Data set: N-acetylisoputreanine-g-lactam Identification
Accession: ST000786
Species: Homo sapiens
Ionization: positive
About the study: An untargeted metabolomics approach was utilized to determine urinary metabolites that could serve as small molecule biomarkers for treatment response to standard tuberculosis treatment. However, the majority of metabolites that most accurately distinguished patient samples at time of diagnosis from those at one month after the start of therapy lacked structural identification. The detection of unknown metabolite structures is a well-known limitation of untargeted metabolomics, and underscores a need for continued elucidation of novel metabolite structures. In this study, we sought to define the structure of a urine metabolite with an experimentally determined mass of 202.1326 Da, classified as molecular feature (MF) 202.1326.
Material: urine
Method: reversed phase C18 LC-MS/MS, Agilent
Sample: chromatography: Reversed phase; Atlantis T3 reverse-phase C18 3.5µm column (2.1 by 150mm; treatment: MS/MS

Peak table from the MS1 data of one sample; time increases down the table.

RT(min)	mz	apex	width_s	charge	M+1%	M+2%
22.07	297.143	1.0e4	11	-	-	-
22.08	503.115	3.2e4	10	1	23	11
22.08	407.225	2.0e4	9	-	-	-
22.09	141.057	2.6e4	8	-	-	-
22.09	159.069	2.0e4	11	-	-	-
22.10	113.061	1.3e4	8	-	-	-
22.11	559.247	2.8e4	6	1	33	25
22.11	527.257	2.5e4	9	1	36	-
22.13	274.123	2.5e4	7	-	-	-
22.14	589.310	4.7e4	7	1	40	9
22.14	199.146	3.3e4	10	-	-	-
22.15	538.238	1.3e4	7	1	34	-
22.18	102.059	1.2e4	15	-	-	-
22.19	101.072	3.7e4	15	-	-	-
22.19	303.079	2.8e4	13	-	-	-
22.19	219.116	2.8e4	15	-	-	-
22.19	378.183	1.6e4	17	-	-	-
22.20	310.180	6.9e4	17	1	20	-
22.20	130.260	1.1e4	12	-	-	-
22.21	381.193	4.9e4	11	1	21	12
22.21	847.271	1.9e4	12	1	46	-
22.21	220.107	1.2e4	15	-	-	-
22.24	583.157	1.8e4	15	-	-	-
22.25	336.195	1.2e4	17	-	-	-
22.30	318.232	5.8e4	8	-	-	-
22.31	510.288	4.2e4	7	1	30	7
22.33	210.147	9.9e3	11	-	-	-
22.34	332.144	2.5e4	10	1	21	-
22.34	228.162	1.8e4	8	-	-	-
22.34	208.064	1.5e4	11	-	-	-
22.34	224.094	1.1e4	9	-	-	-
22.35	236.101	9.7e3	7	-	-	-
22.36	209.084	3.0e4	10	-	-	-
22.36	385.120	2.7e4	11	1	21	-
22.36	224.097	1.1e4	9	-	-	-
22.36	218.177	1.0e4	9	-	-	-
22.37	107.050	5.0e4	11	1	9	-
22.37	153.059	2.4e4	10	1	13	-
22.38	416.161	6.0e4	10	1	22	-
22.38	170.083	2.5e4	11	-	-	-
22.38	223.100	2.4e4	9	-	-	-
22.38	402.146	1.7e4	11	-	-	-
22.39	312.232	2.9e4	7	1	21	-
22.39	258.184	2.8e4	7	-	-	-
22.39	477.240	2.8e4	7	1	31	8
22.39	327.203	1.1e4	8	-	-	-
22.40	344.230	2.6e4	9	-	-	-
22.40	459.167	2.0e4	10	1	27	-
22.40	342.196	1.5e4	7	1	26	-
22.41	141.068	2.2e4	9	-	-	-
22.42	362.222	3.7e4	8	1	21	-
22.44	164.040	4.1e4	9	-	-	-
22.44	250.114	3.4e4	9	-	-	-
22.47	206.089	1.7e4	9	-	-	-
22.48	134.062	5.6e4	21	1	11	-
22.51	227.138	1.1e4	5	-	-	-
22.52	179.074	1.1e4	11	-	-	-
22.55	433.152	1.7e4	11	-	-	-
22.56	350.157	2.3e4	9	1	23	-
22.57	407.225	3.9e4	9	1	25	-
22.57	342.240	1.6e4	9	-	-	-
22.57	418.144	1.3e4	9	-	-	-
22.57	225.107	9.9e3	6	-	-	-
22.58	320.137	9.8e3	7	1	25	-
22.59	316.216	4.0e4	10	1	21	-
22.59	155.106	1.5e4	10	-	-	-
22.60	254.106	2.3e4	9	-	-	-
22.60	255.135	1.3e4	7	-	-	-
22.60	260.063	1.1e4	9	-	-	-
22.60	113.061	9.7e3	10	-	-	-
22.62	255.137	1.2e4	10	-	-	-
22.65	230.107	1.3e4	9	-	-	-
22.66	226.079	6.3e4	6	-	-	-
22.66	181.080	1.2e4	15	-	-	-
22.66	151.042	1.1e4	8	-	-	-
22.67	402.111	3.5e4	9	-	-	-
22.68	185.124	1.6e4	34	-	-	-
22.70	380.196	2.0e4	10	-	-	-
22.73	277.127	1.3e4	9	1	21	-
22.75	218.142	1.8e4	9	-	-	-
22.76	195.089	4.8e4	9	1	13	-
22.76	183.077	1.3e4	4	-	-	-
22.77	153.060	2.5e4	10	-	-	-
22.77	304.055	1.6e4	7	-	-	-
22.78	164.041	1.2e4	8	-	-	-
22.78	258.098	1.2e4	6	-	-	-
22.78	125.059	1.1e4	10	-	-	-
22.79	198.062	4.3e4	10	-	-	-
22.79	215.090	1.0e4	5	-	-	-
22.80	149.117	1.1e4	13	-	-	-
22.80	278.020	1.0e4	10	-	-	-
22.80	171.079	1.0e4	5	-	-	-
22.80	215.093	1.0e4	14	-	-	-
22.81	175.149	1.6e4	9	1	16	-
22.81	173.087	1.1e4	4	-	-	-
22.81	387.195	1.1e4	5	-	-	-
22.81	318.126	1.0e4	17	-	-	-
22.82	422.223	1.5e4	10	-	-	-
22.82	62.046	1.1e4	49	-	-	-
22.83	191.097	1.6e4	6	-	-	-
22.85	260.189	5.1e4	8	-	-	-
22.85	395.163	1.0e4	13	-	-	-
22.89	244.129	1.1e4	8	-	-	-
22.89	254.106	1.1e4	10	-	-	-
22.89	369.136	9.6e3	5	-	-	-
22.93	300.103	4.2e4	9	-	-	-
22.93	324.081	3.9e4	11	-	-	-
22.93	377.152	2.0e4	11	-	-	-
22.93	129.093	1.7e4	13	-	-	-
22.93	289.046	1.3e4	8	-	-	-
22.93	344.194	9.9e3	15	-	-	-
22.95	360.140	2.8e4	7	-	-	-
22.95	155.105	2.5e4	8	-	-	-
22.95	204.069	1.2e4	6	-	-	-
22.95	325.089	1.1e4	7	-	-	-
22.95	403.152	1.0e4	5	-	-	-
22.96	307.063	1.1e4	7	-	-	-
22.97	284.099	3.8e4	9	-	-	-
22.97	301.102	1.2e4	8	-	-	-
22.97	389.136	1.0e4	6	-	-	-
22.98	172.099	1.6e4	17	-	-	-
22.98	153.065	1.3e4	9	-	-	-
22.98	226.094	1.3e4	11	-	-	-
22.99	203.097	1.3e4	11	-	-	-
23.02	279.107	2.6e4	9	-	-	-
23.02	409.169	2.3e4	9	-	-	-
23.02	185.084	2.3e4	4	-	-	-
23.02	260.072	1.8e4	9	-	-	-
23.02	344.202	1.4e4	9	-	-	-
23.02	329.215	1.2e4	9	-	-	-
23.03	162.059	9.8e3	9	-	-	-
23.04	330.225	1.2e4	13	-	-	-
23.04	340.140	1.2e4	6	-	-	-
23.04	320.134	9.8e3	9	-	-	-
23.04	248.111	9.8e3	5	-	-	-
23.04	420.170	9.7e3	5	-	-	-
23.06	340.133	1.1e4	10	-	-	-
23.07	391.155	1.2e4	13	-	-	-
23.07	202.075	1.0e4	9	-	-	-
23.07	164.106	9.9e3	6	-	-	-
23.08	191.114	1.1e4	9	-	-	-
23.09	390.146	3.5e4	9	-	-	-
23.09	394.176	2.7e4	10	-	-	-
23.09	144.103	2.6e4	9	-	-	-
23.09	163.046	1.3e4	6	-	-	-
23.11	190.109	6.9e4	8	-	-	-
23.11	280.054	2.7e4	10	-	-	-
23.11	249.119	1.6e4	11	-	-	-
23.11	381.228	1.4e4	8	-	-	-
23.12	149.025	6.8e4	9	1	9	-
23.12	235.121	2.5e4	9	-	-	-
23.12	285.148	2.1e4	9	-	-	-
23.12	318.115	1.7e4	7	-	-	-
23.12	316.113	1.1e4	9	-	-	-
23.13	232.121	2.3e4	9	1	26	-
23.13	62.050	1.1e4	10	-	-	-
23.14	222.079	6.8e4	7	-	-	-
23.14	217.111	4.2e4	8	-	-	-
23.14	214.111	1.7e4	10	-	-	-
23.14	264.099	1.2e4	4	-	-	-
23.16	76.040	2.2e4	9	-	-	-
23.16	91.055	1.1e4	11	1	11	-
23.16	294.152	1.1e4	9	-	-	-
23.16	207.057	9.7e3	4	-	-	-
23.18	312.069	5.0e4	7	-	-	-
23.18	274.150	1.8e4	7	-	-	-
23.18	165.092	1.7e4	10	-	-	-
23.19	269.152	2.0e4	9	-	-	-
23.19	211.068	1.7e4	7	-	-	-
23.19	258.208	1.5e4	9	-	-	-
23.19	239.141	1.2e4	20	-	-	-
23.19	135.117	1.2e4	7	1	13	-
23.19	261.138	1.2e4	8	-	-	-
23.20	153.122	2.0e4	4	-	-	-
23.20	170.084	1.8e4	9	-	-	-
23.21	251.092	2.2e4	5	-	-	-
23.21	151.045	1.1e4	4	-	-	-
23.21	316.212	1.0e4	15	-	-	-
23.21	341.200	1.0e4	7	-	-	-
23.22	177.060	1.0e4	5	-	-	-
23.24	387.201	1.5e4	8	-	-	-
23.24	422.237	1.5e4	8	1	27	-
23.26	125.061	5.7e4	9	-	-	-
23.26	115.077	1.9e4	11	-	-	-
23.26	295.090	1.7e4	15	-	-	-
23.26	175.147	1.3e4	5	1	18	-
23.26	97.066	1.1e4	11	-	-	-
23.26	178.108	1.0e4	7	-	-	-
23.28	1073.979	1.4e4	12	2	108	-
23.28	120.047	1.4e4	11	-	-	-
23.28	138.061	1.3e4	20	-	-	-
23.29	162.060	4.2e4	11	-	-	-
23.29	342.239	4.1e4	13	-	-	-
23.29	191.139	1.5e4	10	1	19	-
23.29	343.236	9.8e3	4	-	-	-
23.30	226.111	3.7e4	10	-	-	-
23.30	147.078	2.7e4	7	-	-	-
23.30	129.072	2.1e4	3	-	-	-
23.31	284.189	1.8e4	9	-	-	-
23.31	225.126	1.7e4	12	-	-	-
23.31	568.245	1.3e4	9	1	33	14
23.32	304.343	3.5e4	8	-	-	-
23.32	131.068	1.2e4	13	-	-	-
23.33	121.030	3.8e4	9	-	-	-
23.33	326.117	3.8e4	12	-	-	-
23.33	403.234	2.9e4	11	1	33	-
23.33	501.229	2.5e4	9	1	32	9
23.33	287.112	1.8e4	9	1	23	-
23.33	629.243	1.8e4	9	1	39	13
23.33	607.259	1.6e4	7	1	40	13
23.33	372.240	1.3e4	8	-	-	-
23.34	196.064	2.9e4	10	-	-	-
23.34	390.218	1.1e4	5	-	-	-
23.35	276.130	1.9e4	9	-	-	-
23.35	417.192	1.0e4	19	-	-	-
23.35	158.066	9.6e3	9	-	-	-
23.37	318.231	3.3e4	17	-	-	-
23.37	303.169	2.4e4	9	-	-	-
23.37	388.255	2.1e4	9	-	-	-
23.37	485.266	1.6e4	7	-	-	-
23.38	197.129	1.8e4	5	-	-	-
23.40	505.236	9.7e3	7	-	-	-
23.41	175.101	3.4e4	11	-	-	-
23.41	157.080	1.7e4	10	-	-	-
23.41	431.224	1.6e4	12	1	35	-
23.42	200.095	7.4e4	9	-	-	-
23.42	137.061	7.2e4	9	-	-	-
23.42	221.098	2.1e4	7	-	-	-
23.42	197.124	1.5e4	5	-	-	-
23.42	172.099	1.2e4	11	-	-	-
23.42	401.198	1.1e4	25	-	-	-
23.42	450.237	9.9e3	10	-	-	-
23.43	362.217	2.7e4	10	-	-	-
23.43	285.093	2.6e4	9	-	-	-
23.43	160.135	1.8e4	9	-	-	-
23.43	205.056	1.5e4	5	-	-	-
23.44	119.051	3.6e4	9	-	-	-
23.44	241.099	1.9e4	8	-	-	-
23.45	258.103	2.5e4	7	-	-	-
23.47	300.096	2.9e4	8	-	-	-
23.47	289.145	1.1e4	9	1	26	-
23.47	301.104	1.1e4	7	-	-	-
23.49	195.085	1.2e4	3	-	-	-
23.50	433.269	1.8e4	9	-	-	-
23.50	259.120	1.5e4	10	-	-	-
23.52	277.135	1.6e4	13	-	-	-
23.53	158.118	1.5e4	9	-	-	-
23.53	312.170	1.0e4	11	-	-	-
23.54	125.061	5.8e4	9	-	-	-
23.54	178.109	4.1e4	9	-	-	-
23.54	183.070	3.6e4	15	-	-	-
23.54	272.189	3.4e4	9	-	-	-
23.54	144.079	1.6e4	9	-	-	-
23.54	62.050	1.2e4	19	-	-	-
23.55	466.234	1.2e4	11	-	-	-
23.56	252.090	4.7e4	9	-	-	-
23.56	168.068	2.6e4	9	-	-	-
23.56	181.086	1.3e4	17	-	-	-
23.58	503.115	3.8e4	9	1	22	-
23.58	301.099	1.3e4	5	-	-	-
23.58	209.120	1.0e4	11	-	-	-
23.59	420.164	1.9e4	5	-	-	-
23.59	227.121	1.5e4	6	-	-	-
23.59	344.107	1.0e4	8	-	-	-
23.59	366.198	9.6e3	8	-	-	-
23.60	135.084	1.8e4	9	-	-	-
23.60	389.175	1.1e4	12	-	-	-
23.61	346.178	5.4e4	7	1	21	8
23.61	62.048	1.2e4	39	-	-	-
23.61	374.158	1.2e4	5	-	-	-
23.61	401.190	1.0e4	10	-	-	-
23.62	418.209	1.2e4	9	-	-	-
23.63	475.179	1.8e4	9	1	31	-
23.63	124.073	1.8e4	13	-	-	-
23.63	461.218	1.0e4	9	1	40	-
23.64	124.041	2.0e4	13	-	-	-
23.64	189.129	1.9e4	9	-	-	-
23.65	255.133	1.2e4	5	-	-	-
23.66	343.205	2.9e4	7	-	-	-
23.66	248.187	1.5e4	8	-	-	-
23.66	329.216	1.3e4	19	-	-	-
23.68	205.057	1.4e4	5	-	-	-
23.70	279.095	5.0e4	8	1	17	38
23.71	328.107	4.0e4	17	-	-	-
23.71	425.130	3.4e4	9	-	-	-
23.71	427.132	1.4e4	3	-	-	-
23.71	298.168	1.1e4	9	-	-	-
23.72	152.074	1.3e4	9	-	-	-
23.72	451.215	9.9e3	12	1	34	-
23.73	307.143	4.7e4	9	1	23	-
23.76	230.152	2.1e4	11	-	-	-
23.76	276.047	1.5e4	7	-	-	-
23.76	299.125	1.5e4	9	-	-	-
23.78	353.167	5.3e4	10	1	23	-
23.78	393.157	4.1e4	9	1	24	-
23.78	360.077	1.7e4	10	-	-	-
23.78	247.114	1.7e4	11	-	-	-
23.78	156.013	1.7e4	9	-	-	-
23.78	118.078	1.6e4	7	-	-	-
23.78	349.078	1.3e4	13	-	-	-
23.78	320.085	1.2e4	7	-	-	-
23.78	108.046	1.1e4	9	-	-	-
23.78	153.125	1.0e4	7	-	-	-
23.79	525.201	2.5e4	10	1	28	-
23.79	144.050	1.6e4	9	-	-	-
23.79	289.045	1.2e4	13	-	-	-
23.79	417.176	1.1e4	12	-	-	-
23.80	355.120	5.6e4	9	1	19	-
23.80	306.071	5.6e4	12	-	-	-
23.81	315.156	1.3e4	7	-	-	-
23.82	387.218	1.1e4	7	-	-	-
23.83	386.222	4.2e4	9	-	-	-
23.83	352.109	4.1e4	13	-	-	-
23.83	185.124	2.5e4	42	-	-	-
23.83	153.063	1.2e4	5	-	-	-
23.83	229.071	1.2e4	9	-	-	-
23.84	167.108	1.2e4	27	-	-	-
23.84	176.074	1.1e4	11	-	-	-
23.84	231.155	1.0e4	23	-	-	-
23.85	379.216	6.5e4	9	1	25	-
23.85	116.072	4.1e4	13	-	-	-
23.85	390.150	2.4e4	11	1	21	-
23.86	439.246	1.6e4	9	-	-	-
23.86	130.066	1.2e4	21	-	-	-
23.86	396.239	9.8e3	5	-	-	-
23.87	210.079	3.0e4	8	-	-	-
23.87	406.178	1.6e4	11	-	-	-
23.89	135.046	4.3e4	8	-	-	-
23.89	341.115	1.6e4	7	-	-	-
23.89	373.151	1.4e4	18	-	-	-
23.90	344.212	5.8e4	7	-	-	-
23.90	328.090	2.3e4	7	-	-	-
23.91	304.146	1.5e4	10	-	-	-
23.93	160.045	3.1e4	9	-	-	-
23.95	311.127	9.6e3	4	-	-	-
23.96	388.130	2.3e4	9	-	-	-
23.96	195.077	1.8e4	8	-	-	-
23.97	207.140	5.0e4	9	-	-	-
23.97	262.132	1.8e4	9	-	-	-
23.97	326.123	9.8e3	5	-	-	-
23.99	401.186	4.0e4	9	1	24	-
23.99	295.087	2.0e4	13	-	-	-
23.99	205.115	1.9e4	5	-	-	-
23.99	331.231	1.2e4	29	-	-	-
23.99	187.107	1.0e4	10	-	-	-
24.01	330.121	4.8e4	22	-	-	-
24.01	284.189	4.6e4	8	-	-	-
24.01	301.090	3.7e4	9	-	-	-
24.02	287.163	1.7e4	17	-	-	-
24.03	398.209	9.7e3	10	-	-	-
24.04	154.088	1.1e4	17	-	-	-
24.04	331.133	1.0e4	15	-	-	-
24.05	251.109	2.9e4	7	-	-	-
24.06	362.247	3.8e4	9	-	-	-
24.06	146.063	2.4e4	9	-	-	-
24.06	378.181	2.1e4	12	-	-	-
24.07	126.092	2.6e4	11	-	-	-
24.07	304.421	1.8e4	8	-	-	-
24.07	368.158	1.3e4	3	-	-	-
24.09	294.073	9.6e3	11	-	-	-
24.10	297.149	1.2e4	17	1	30	-
24.11	396.250	1.7e4	9	-	-	-
24.11	319.133	1.7e4	9	-	-	-
24.11	143.073	1.4e4	11	-	-	-
24.12	335.103	9.6e3	6	-	-	-
24.13	303.169	1.6e4	10	-	-	-
24.14	316.215	2.0e4	29	-	-	-
24.15	181.088	2.4e4	10	-	-	-
24.15	199.103	1.4e4	17	-	-	-
24.16	217.114	1.4e4	7	-	-	-
24.17	183.100	1.2e4	22	-	-	-
24.18	129.093	1.7e4	17	-	-	-
24.18	201.118	1.7e4	11	-	-	-
24.18	432.287	1.6e4	9	-	-	-
24.20	219.119	1.3e4	11	1	21	-
24.20	360.200	1.2e4	17	-	-	-
24.21	202.075	2.5e4	6	-	-	-
24.21	295.119	1.9e4	6	-	-	-
24.21	204.125	1.3e4	10	-	-	-
24.21	125.032	1.1e4	5	-	-	-
24.23	347.131	3.4e4	7	-	-	-
24.23	222.080	1.9e4	9	-	-	-
24.23	348.129	1.2e4	6	-	-	-
24.24	223.101	1.4e4	10	-	-	-
24.24	147.055	1.2e4	5	-	-	-
24.25	137.063	2.0e4	10	-	-	-
24.25	261.133	1.7e4	10	-	-	-
24.25	225.108	1.5e4	5	-	-	-
24.26	155.073	6.0e4	8	-	-	-
24.27	173.085	2.2e4	8	-	-	-
24.28	192.068	6.5e4	8	-	-	-
24.28	174.060	1.6e4	9	-	-	-
24.28	153.125	1.5e4	8	-	-	-
24.30	423.187	2.5e4	8	-	-	-
24.30	293.123	2.0e4	7	-	-	-
24.31	211.090	2.2e4	4	-	-	-
24.31	373.158	1.6e4	11	-	-	-
24.35	374.092	3.5e4	12	-	-	-
24.35	267.114	3.5e4	9	-	-	-
24.35	433.239	2.0e4	9	-	-	-
